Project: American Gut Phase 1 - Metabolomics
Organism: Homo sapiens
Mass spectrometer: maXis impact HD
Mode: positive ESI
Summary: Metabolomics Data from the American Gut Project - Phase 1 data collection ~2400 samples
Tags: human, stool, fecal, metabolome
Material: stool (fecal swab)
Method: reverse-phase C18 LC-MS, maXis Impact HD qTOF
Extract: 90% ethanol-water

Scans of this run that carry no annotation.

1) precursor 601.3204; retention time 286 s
|m/z|I(rel)|
|:-:|:-:|
|109.1001|4|
|115.0717|4|
|117.0663|5|
|133.0881|5|
|134.0893|4|
|143.0686|6|
|177.1083|12|
|180.1010|8|
|181.1046|7|
|210.1072|4|
|211.1512|5|
|225.1883|5|
|227.1456|5|
|238.1064|6|
|253.1332|13|
|254.1395|11|
|265.1372|5|
|265.1613|4|
|269.2942|4|
|304.1802|4|
|305.2272|5|
|307.1917|8|
|312.0978|4|
|329.1491|4|
|362.2324|4|
|419.2102|5|
|432.2078|5|
|458.2671|5|
|467.2268|6|
|483.9684|5|
|539.2515|5|
|539.2864|7|
|557.2475|5|
|580.3968|4|
|599.2750|15|
|601.3182|100|

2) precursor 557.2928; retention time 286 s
|m/z|I(rel)|
|:-:|:-:|
|80.0568|7|
|81.0699|8|
|116.0510|6|
|124.0803|7|
|126.0835|6|
|133.0811|7|
|139.0451|6|
|177.1095|6|
|179.0375|5|
|199.1313|5|
|201.0580|6|
|204.1088|6|
|207.7842|8|
|208.1346|8|
|210.0896|5|
|241.1847|6|
|257.1936|7|
|259.1618|6|
|263.1629|9|
|277.0909|9|
|282.1564|7|
|283.1827|8|
|291.2161|6|
|324.1881|6|
|357.2834|6|
|379.2873|6|
|436.2158|6|
|440.2589|7|
|475.2867|6|
|495.2235|6|
|518.9103|6|
|537.2775|7|
|555.1857|11|
|555.2497|16|
|555.3053|11|
|557.2977|100|

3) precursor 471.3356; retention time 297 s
|m/z|I(rel)|
|:-:|:-:|
|89.0589|2|
|133.0850|3|
|171.1370|100|
|172.1411|13|
|453.3042|16|
|454.3087|5|
|471.3309|3|

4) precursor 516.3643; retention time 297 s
|m/z|I(rel)|
|:-:|:-:|
|89.0596|5|
|133.0851|4|
|171.1373|100|
|172.1407|11|
|177.1112|3|
|497.3326|17|
|498.3354|4|
|514.3589|21|

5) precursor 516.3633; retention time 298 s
|m/z|I(rel)|
|:-:|:-:|
|89.0595|4|
|133.0847|4|
|171.1370|100|
|172.1402|11|
|497.3321|17|
|498.3343|5|
|514.3578|21|

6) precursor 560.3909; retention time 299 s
|m/z|I(rel)|
|:-:|:-:|
|89.0593|5|
|133.0848|5|
|171.1371|100|
|172.1401|11|
|541.3573|18|
|542.3617|4|
|558.3848|35|

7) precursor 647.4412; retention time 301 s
|m/z|I(rel)|
|:-:|:-:|
|89.0589|6|
|133.0852|8|
|171.1373|100|
|172.1409|11|
|177.1106|4|
|629.4104|22|
|630.4161|5|
|647.4402|28|

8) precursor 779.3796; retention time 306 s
|m/z|I(rel)|
|:-:|:-:|
|155.0495|3|
|183.0431|44|
|184.0472|7|
|201.0536|100|
|202.0578|15|
|309.2568|5|
|337.2540|3|
|355.2650|8|
|373.2722|11|
|374.2775|3|
|391.2826|15|
|392.2860|3|

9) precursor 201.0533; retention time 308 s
|m/z|I(rel)|
|:-:|:-:|
|111.1195|2|
|127.0518|4|
|132.0782|1|
|138.0930|2|
|145.0653|4|
|155.0497|22|
|183.0428|69|
|184.0456|9|
|201.0533|100|

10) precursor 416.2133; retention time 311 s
|m/z|I(rel)|
|:-:|:-:|
|104.0622|2|
|119.0848|100|
|120.0872|12|
|133.0635|8|
|135.0801|17|
|147.0637|2|
|391.1451|3|

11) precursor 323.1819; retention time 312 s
|m/z|I(rel)|
|:-:|:-:|
|109.1007|6|
|116.0432|4|
|136.0852|5|
|137.0895|5|
|138.0171|7|
|138.9997|3|
|139.0751|5|
|181.9719|4|
|186.9859|5|
|203.1407|9|
|236.1069|3|
|263.1642|46|
|265.1347|4|
|277.1530|7|
|292.1971|4|
|304.1620|5|
|304.9974|6|
|320.8193|4|
|323.1849|100|

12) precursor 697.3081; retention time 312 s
|m/z|I(rel)|
|:-:|:-:|
|95.0525|4|
|99.0417|4|
|101.0602|5|
|117.0671|4|
|145.0734|5|
|146.1068|4|
|162.0966|3|
|169.1563|4|
|173.1332|4|
|187.1068|3|
|197.1292|7|
|208.1279|5|
|214.2669|4|
|221.0916|6|
|237.1270|4|
|250.1521|4|
|255.1712|7|
|321.2667|4|
|362.1771|4|
|371.2547|5|
|373.2733|6|
|381.1555|4|
|394.1705|4|
|411.2016|6|
|517.2569|5|
|519.2718|4|
|535.5490|4|
|553.5455|4|
|557.3598|5|
|577.2643|15|
|637.2814|22|
|638.2932|18|
|693.4842|5|
|694.4557|5|
|695.4188|9|
|697.3069|100|

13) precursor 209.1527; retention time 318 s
|m/z|I(rel)|
|:-:|:-:|
|122.1079|7|
|135.0820|5|
|149.0079|5|
|149.0795|6|
|167.1418|7|
|194.1257|6|
|209.1501|100|

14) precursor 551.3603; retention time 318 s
|m/z|I(rel)|
|:-:|:-:|
|106.0717|9|
|117.0538|8|
|124.0765|13|
|136.1151|42|
|145.0669|9|
|147.1141|9|
|176.1204|8|
|178.0558|11|
|180.1013|39|
|185.1328|13|
|185.1555|15|
|189.1580|9|
|199.1706|8|
|231.1798|8|
|232.1299|9|
|232.1786|13|
|251.1639|10|
|259.1816|100|
|260.1868|16|
|265.0980|8|
|269.2079|11|
|295.1635|10|
|301.1562|10|
|305.1755|44|
|306.1894|16|
|321.2311|10|
|370.3652|10|
|410.8928|9|
|413.2518|9|
|426.2647|11|
|427.2806|11|
|433.2254|16|
|493.2290|10|
|493.2628|9|
|532.3792|9|
|534.2598|9|

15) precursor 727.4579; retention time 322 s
|m/z|I(rel)|
|:-:|:-:|
|133.0851|2|
|323.2571|4|
|357.2768|10|
|358.2803|3|
|359.2759|3|
|410.3278|3|
|411.3323|2|
|415.2819|100|
|416.2854|26|
|417.2855|5|
|433.2916|11|
|434.2945|4|
|605.3110|3|
|724.3539|2|
|725.3312|7|

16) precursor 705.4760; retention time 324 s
|m/z|I(rel)|
|:-:|:-:|
|121.1012|2|
|133.1011|2|
|147.1158|3|
|149.1305|2|
|161.1326|2|
|175.1496|4|
|195.1366|3|
|201.1642|5|
|215.1794|4|
|221.1521|3|
|225.1643|4|
|243.2124|2|
|247.1708|3|
|261.1828|3|
|275.1995|4|
|321.2582|2|
|337.2525|8|
|338.2558|3|
|339.2701|8|
|355.2622|27|
|356.2644|7|
|357.2784|100|
|358.2824|29|
|359.2870|3|
|373.2726|20|
|374.2777|7|
|375.2876|7|

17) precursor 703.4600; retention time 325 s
|m/z|I(rel)|
|:-:|:-:|
|119.0821|3|
|121.1012|3|
|135.1148|5|
|145.0995|6|
|147.1163|5|
|149.0925|3|
|159.1150|4|
|161.1342|4|
|174.1346|3|
|183.1177|3|
|184.1222|3|
|185.1331|5|
|189.1647|4|
|195.1382|4|
|215.1750|3|
|225.1641|10|
|229.1928|3|
|247.1686|6|
|261.1814|3|
|275.1998|4|
|285.1810|8|
|319.2386|4|
|321.2636|3|
|337.2518|21|
|339.2668|6|
|345.2054|4|
|355.2619|68|
|356.2684|10|
|357.2776|100|
|358.2808|25|
|373.2718|55|
|374.2747|13|
|375.2890|6|
|376.2969|3|
|405.2237|3|
|645.3116|6|

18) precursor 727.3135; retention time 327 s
|m/z|I(rel)|
|:-:|:-:|
|89.0592|6|
|93.0713|10|
|133.0853|5|
|141.0716|7|
|141.1028|6|
|169.0963|7|
|183.1125|9|
|187.1463|7|
|199.1471|7|
|225.1657|35|
|227.1958|6|
|269.2064|11|
|283.2024|11|
|285.1920|8|
|323.2584|6|
|383.2015|6|
|413.2628|10|
|415.2660|6|
|425.2389|7|
|428.2169|6|
|485.2579|10|
|545.2844|6|
|547.2507|7|
|548.2451|6|
|591.3257|6|
|605.2914|8|
|606.2592|6|
|607.2851|18|
|665.3138|21|
|666.3362|14|
|667.2998|31|
|668.2886|7|
|721.7748|5|
|724.3419|6|
|725.3406|82|
|727.3196|100|

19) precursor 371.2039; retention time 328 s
|m/z|I(rel)|
|:-:|:-:|
|93.0682|3|
|105.0692|8|
|121.0957|4|
|135.1166|3|
|137.1313|3|
|145.1005|3|
|146.0370|4|
|149.0958|3|
|153.0954|6|
|169.0815|3|
|170.1058|2|
|171.0128|4|
|173.1277|4|
|187.0299|5|
|199.0440|4|
|203.1798|2|
|215.1811|3|
|217.1535|4|
|223.0736|3|
|231.1657|2|
|243.0415|3|
|249.1775|5|
|251.1148|3|
|269.2042|2|
|271.8178|4|
|290.0289|3|
|292.1899|3|
|293.1859|3|
|310.3008|4|
|346.2018|3|
|347.0228|2|
|357.2716|6|
|369.1280|4|
|369.1784|3|
|369.2256|6|
|371.2010|100|

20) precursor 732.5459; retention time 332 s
|m/z|I(rel)|
|:-:|:-:|
|79.0553|17|
|87.0446|28|
|89.0582|19|
|131.0816|23|
|143.0844|16|
|145.0980|28|
|153.0223|15|
|161.1259|20|
|195.1160|16|
|221.1347|17|
|227.1941|15|
|230.1674|16|
|243.1161|19|
|270.1813|15|
|287.2314|15|
|292.2248|18|
|297.1884|25|
|298.1258|17|
|371.1575|18|
|374.2785|19|
|387.2972|15|
|424.2864|19|
|433.2881|17|
|443.2915|23|
|521.8682|15|
|570.3610|15|
|572.3423|16|
|593.3446|17|
|604.3184|15|
|657.3211|20|
|673.2991|17|
|715.5156|16|
|729.3356|25|
|729.4648|17|
|730.4503|21|
|732.5544|100|

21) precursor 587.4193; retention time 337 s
|m/z|I(rel)|
|:-:|:-:|
|89.0598|4|
|133.0853|5|
|177.1109|2|
|199.1684|100|
|200.1717|11|
|569.3901|17|
|570.3925|5|
|587.4194|15|

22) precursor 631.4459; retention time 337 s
|m/z|I(rel)|
|:-:|:-:|
|89.0595|5|
|133.0853|5|
|199.1684|100|
|200.1714|10|
|613.4164|9|
|614.4178|3|
|631.4453|13|

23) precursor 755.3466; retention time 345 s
|m/z|I(rel)|
|:-:|:-:|
|119.0819|6|
|121.1049|8|
|131.0879|6|
|145.1013|4|
|155.0817|8|
|161.1364|6|
|183.1166|7|
|184.1269|6|
|185.1309|6|
|189.0828|5|
|197.1308|5|
|199.1665|4|
|211.1453|5|
|225.1645|6|
|253.1955|11|
|254.2001|5|
|313.2141|15|
|395.2257|6|
|455.2434|9|
|513.2952|12|
|515.2581|9|
|573.3133|11|
|574.3114|5|
|575.2730|7|
|633.3260|15|
|634.3260|5|
|635.3000|19|
|671.5217|6|
|693.3529|28|
|694.3443|12|
|695.3221|19|
|696.3243|12|
|751.3601|5|
|753.3711|100|
|753.5302|7|
|755.3497|94|

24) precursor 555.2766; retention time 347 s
|m/z|I(rel)|
|:-:|:-:|
|79.0542|5|
|87.0410|7|
|89.0573|9|
|145.0142|8|
|145.1308|6|
|159.1131|8|
|169.0973|5|
|171.1344|7|
|177.1277|7|
|178.1255|6|
|189.0442|7|
|191.1801|6|
|193.1179|5|
|199.1654|5|
|209.1582|7|
|213.1852|6|
|229.1959|6|
|266.2030|5|
|281.2545|9|
|309.1727|7|
|337.1476|7|
|373.1536|6|
|404.1772|5|
|437.2363|6|
|468.2807|6|
|473.3493|6|
|474.1633|5|
|495.2581|32|
|496.2552|19|
|519.3197|5|
|547.3071|6|
|552.2813|5|
|552.4286|6|
|553.2989|15|
|553.3257|16|
|555.2808|100|

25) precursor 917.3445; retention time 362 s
|m/z|I(rel)|
|:-:|:-:|
|131.0823|6|
|149.0225|14|
|161.1343|5|
|167.0858|5|
|169.0991|8|
|175.0973|6|
|177.1121|6|
|188.1120|4|
|193.0512|8|
|193.1093|5|
|195.1182|4|
|197.1309|6|
|223.1558|4|
|232.1335|4|
|305.2192|7|
|363.2602|5|
|377.2481|7|
|385.0944|10|
|437.2762|9|
|529.3148|5|
|533.0991|5|
|557.3048|6|
|577.1349|100|
|578.1370|34|
|579.1423|10|
|739.9573|6|
|742.4460|5|
|825.5475|5|
|839.4810|4|
|857.4142|10|
|910.4427|4|
|913.4507|7|
|913.6225|7|
|914.5488|5|
|915.4253|5|
|915.4840|5|

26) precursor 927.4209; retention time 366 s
|m/z|I(rel)|
|:-:|:-:|
|89.0574|5|
|133.0837|12|
|145.0992|4|
|179.0854|5|
|185.1324|3|
|194.1143|3|
|247.2041|7|
|250.1680|6|
|291.2240|4|
|305.2273|7|
|306.2281|5|
|365.2459|7|
|425.2671|4|
|485.2869|6|
|486.2968|3|
|505.3008|4|
|526.2698|3|
|565.3032|4|
|568.2974|3|
|595.3195|3|
|606.3263|3|
|687.3337|4|
|747.3416|6|
|807.3755|7|
|808.3748|3|
|865.4127|4|
|867.3975|20|
|868.4092|8|
|923.0640|4|
|923.4299|4|
|923.5757|9|
|924.0854|5|
|924.5859|4|
|925.4388|27|
|925.5440|7|
|927.4276|100|

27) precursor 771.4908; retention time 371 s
|m/z|I(rel)|
|:-:|:-:|
|87.0441|3|
|89.0598|13|
|121.0645|3|
|131.0696|2|
|133.0855|18|
|177.1114|10|
|199.1265|2|
|221.1382|4|
|227.1998|100|
|228.2030|15|
|243.1523|3|
|247.2024|3|
|265.1631|3|
|291.2308|3|
|359.2777|2|
|768.9886|16|
|769.4875|14|
|769.9904|7|

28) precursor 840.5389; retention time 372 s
|m/z|I(rel)|
|:-:|:-:|
|89.0588|1|
|133.0848|2|
|227.1999|4|
|228.2036|3|
|639.3560|3|
|836.5881|3|
|837.5004|3|
|838.0084|2|
|838.5140|2|
|840.5395|100|

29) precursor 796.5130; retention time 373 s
|m/z|I(rel)|
|:-:|:-:|
|133.0857|2|
|177.1096|1|
|227.1999|3|
|228.2036|3|
|595.3309|4|
|792.5615|3|
|793.4752|2|
|796.5128|100|

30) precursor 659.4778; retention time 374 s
|m/z|I(rel)|
|:-:|:-:|
|89.0596|6|
|133.0854|7|
|177.1117|4|
|227.1999|100|
|228.2031|15|
|641.4470|8|
|642.4520|3|
|659.4783|13|

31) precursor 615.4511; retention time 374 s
|m/z|I(rel)|
|:-:|:-:|
|89.0596|6|
|133.0852|6|
|177.1118|3|
|227.1999|100|
|228.2033|14|
|597.4213|10|
|598.4257|3|
|615.4527|9|

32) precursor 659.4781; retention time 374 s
|m/z|I(rel)|
|:-:|:-:|
|89.0599|6|
|133.0855|7|
|177.1107|4|
|227.1999|100|
|228.2031|16|
|641.4477|14|
|642.4525|5|
|659.4777|22|

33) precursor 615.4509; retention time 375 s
|m/z|I(rel)|
|:-:|:-:|
|89.0597|5|
|133.0850|6|
|177.1110|3|
|227.2000|100|
|228.2031|16|
|597.4216|11|
|598.4259|4|
|615.4523|11|

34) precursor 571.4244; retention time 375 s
|m/z|I(rel)|
|:-:|:-:|
|89.0598|4|
|133.0854|5|
|177.1118|2|
|227.1998|100|
|228.2034|15|
|553.3951|12|
|554.4004|4|
|571.4241|8|

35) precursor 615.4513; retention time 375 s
|m/z|I(rel)|
|:-:|:-:|
|89.0598|5|
|133.0853|6|
|177.1113|3|
|227.1998|100|
|228.2035|16|
|597.4213|17|
|598.4237|6|
|615.4520|17|

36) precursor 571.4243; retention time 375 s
|m/z|I(rel)|
|:-:|:-:|
|89.0595|4|
|133.0853|4|
|177.1112|2|
|227.2000|100|
|228.2031|16|
|553.3953|15|
|554.3987|5|
|571.4242|9|

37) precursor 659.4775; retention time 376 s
|m/z|I(rel)|
|:-:|:-:|
|89.0594|5|
|133.0852|6|
|227.1998|100|
|228.2036|17|
|597.4208|3|
|641.4487|7|
|642.4501|3|
|659.4778|13|

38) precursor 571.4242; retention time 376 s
|m/z|I(rel)|
|:-:|:-:|
|89.0593|4|
|133.0850|4|
|227.1998|100|
|228.2030|15|
|553.3947|13|
|554.3981|4|
|571.4249|8|

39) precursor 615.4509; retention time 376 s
|m/z|I(rel)|
|:-:|:-:|
|89.0595|5|
|133.0853|5|
|227.2000|100|
|228.2031|17|
|597.4225|9|
|598.4266|3|
|615.4510|10|

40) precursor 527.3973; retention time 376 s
|m/z|I(rel)|
|:-:|:-:|
|89.0596|2|
|133.0855|3|
|227.1999|100|
|228.2029|16|
|509.3687|13|
|510.3709|4|
|527.3972|4|
